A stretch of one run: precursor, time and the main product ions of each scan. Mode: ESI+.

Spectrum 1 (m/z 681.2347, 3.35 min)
n	M/Z	height %
1	137.060	24
2	151.039	100
3	151.075	5
4	152.043	6
5	175.074	6
6	192.102	6
7	203.105	4
8	217.124	26
9	241.090	5
10	259.096	5
11	265.089	6
12	297.114	5
13	307.098	6
14	313.107	4
15	321.112	10
16	325.106	6
17	329.119	4
18	339.123	5
19	341.176	8
20	347.128	6
21	349.106	5
22	378.145	5
23	389.170	4
24	459.149	4
25	473.154	5
26	483.182	6
27	527.206	5
28	681.244	5

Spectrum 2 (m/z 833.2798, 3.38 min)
n	M/Z	height %
1	137.060	4
2	151.039	100
3	152.042	6
4	153.055	10
5	259.094	6
6	293.080	2
7	299.091	4
8	311.093	3
9	325.106	5
10	339.125	3
11	363.119	2
12	391.116	2
13	403.126	3
14	497.168	4
15	513.157	3
16	513.190	3
17	514.188	2
18	515.166	5
19	529.194	3
20	555.169	3
21	557.179	4
22	661.206	2
23	663.221	4
24	679.219	3
25	680.224	3
26	681.230	23
27	682.233	13
28	813.250	3

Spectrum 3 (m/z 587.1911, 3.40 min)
n	M/Z	height %
1	137.061	5
2	151.039	100
3	152.044	12
4	167.086	3
5	195.079	4
6	223.073	3
7	227.105	2
8	233.079	4
9	240.079	7
10	255.103	19
11	256.106	8
12	283.095	21
13	284.099	8
14	285.110	3
15	286.116	3
16	343.169	7
17	348.207	3
18	361.143	2
19	389.138	5
20	407.150	14
21	408.154	5
22	464.214	12
23	465.223	11
24	466.233	7
25	467.238	2
26	497.200	3
27	558.020	15
28	584.168	5

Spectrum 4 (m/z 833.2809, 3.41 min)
n	M/Z	height %
1	137.060	3
2	147.042	3
3	151.039	100
4	152.040	11
5	153.054	22
6	179.070	3
7	259.099	4
8	293.081	2
9	299.090	3
10	325.107	6
11	327.123	2
12	339.126	4
13	341.109	3
14	363.124	4
15	403.114	3
16	497.161	4
17	511.176	3
18	513.147	2
19	539.172	3
20	555.161	7
21	557.180	3
22	663.225	4
23	679.217	6
24	680.225	2
25	681.231	23
26	682.240	9
27	683.227	3
28	717.227	3

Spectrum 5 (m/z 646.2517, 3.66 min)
n	M/Z	height %
1	137.060	21
2	151.075	3
3	175.075	6
4	187.076	17
5	201.091	15
6	265.085	6
7	277.086	4
8	291.102	4
9	297.112	100
10	298.116	18
11	299.125	6
12	303.102	6
13	307.096	5
14	309.112	4
15	317.118	4
16	321.112	13
17	322.117	4
18	323.128	3
19	333.113	11
20	334.115	3
21	335.127	19
22	336.130	4
23	347.128	7
24	349.144	4
25	361.144	3
26	443.150	3
27	507.179	4
28	521.195	6

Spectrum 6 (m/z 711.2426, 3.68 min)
n	M/Z	height %
1	137.060	9
2	147.045	1
3	151.039	100
4	152.043	8
5	187.074	3
6	259.095	2
7	265.087	2
8	295.095	1
9	297.111	5
10	321.112	2
11	323.128	1
12	339.122	1
13	341.109	2
14	357.111	3
15	365.135	2
16	367.152	75
17	368.155	17
18	369.160	4
19	385.109	7
20	385.162	3
21	386.109	2
22	417.134	2
23	481.166	6
24	482.167	3
25	499.170	1
26	541.183	1
27	544.281	3
28	562.287	2

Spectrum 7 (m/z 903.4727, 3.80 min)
n	M/Z	height %
1	138.053	2
2	151.040	15
3	191.071	3
4	355.119	3
5	413.268	15
6	414.269	3
7	598.192	2
8	629.398	3
9	703.240	4
10	704.250	2
11	719.206	3
12	900.264	2
13	903.472	100

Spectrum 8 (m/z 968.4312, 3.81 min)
n	M/Z	height %
1	138.054	2
2	147.044	6
3	151.039	3
4	204.086	3
5	274.093	1
6	297.109	2
7	396.179	15
8	397.185	6
9	410.198	3
10	411.197	1
11	465.241	7
12	466.242	1
13	467.251	2
14	613.292	5
15	614.293	2
16	670.354	4
17	671.348	1
18	703.251	1
19	816.383	3
20	817.381	2
21	820.379	8
22	821.375	5
23	822.396	100
24	823.399	49
25	824.399	14
26	825.419	4
27	966.424	3
28	968.436	21

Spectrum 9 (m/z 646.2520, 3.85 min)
n	M/Z	height %
1	137.060	15
2	175.075	4
3	187.075	12
4	201.091	16
5	213.091	3
6	265.087	5
7	277.087	5
8	282.086	3
9	291.100	5
10	297.112	100
11	298.116	19
12	299.124	8
13	303.101	5
14	307.095	5
15	309.113	5
16	317.115	4
17	321.112	13
18	323.127	3
19	333.112	12
20	334.116	4
21	335.127	18
22	336.135	4
23	347.128	7
24	457.167	3
25	469.165	2
26	507.182	3
27	521.197	5
28	644.011	3

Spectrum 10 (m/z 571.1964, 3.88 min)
n	M/Z	height %
1	131.049	9
2	137.060	99
3	138.063	10
4	151.039	100
5	152.043	13
6	175.040	26
7	185.134	9
8	191.180	9
9	199.076	15
10	259.096	12
11	279.097	10
12	293.081	11
13	337.110	9
14	362.115	47
15	363.120	22
16	371.129	8
17	373.145	10
18	387.115	8
19	388.132	25
20	389.136	14
21	390.148	10
22	401.136	9
23	432.114	12
24	433.128	8
25	525.185	16
26	526.191	15
27	569.185	10
28	571.199	10

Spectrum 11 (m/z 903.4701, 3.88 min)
n	M/Z	height %
1	126.055	2
2	151.038	15
3	204.087	5
4	366.139	3
5	530.615	3
6	557.185	4
7	572.196	3
8	801.388	3
9	903.472	100

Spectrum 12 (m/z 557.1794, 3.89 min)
n	M/Z	height %
1	95.086	2
2	98.977	2
3	137.062	9
4	151.038	11
5	171.137	9
6	191.175	3
7	277.087	5
8	278.089	3
9	307.094	3
10	309.109	3
11	313.114	4
12	321.117	3
13	371.126	3
14	557.178	100
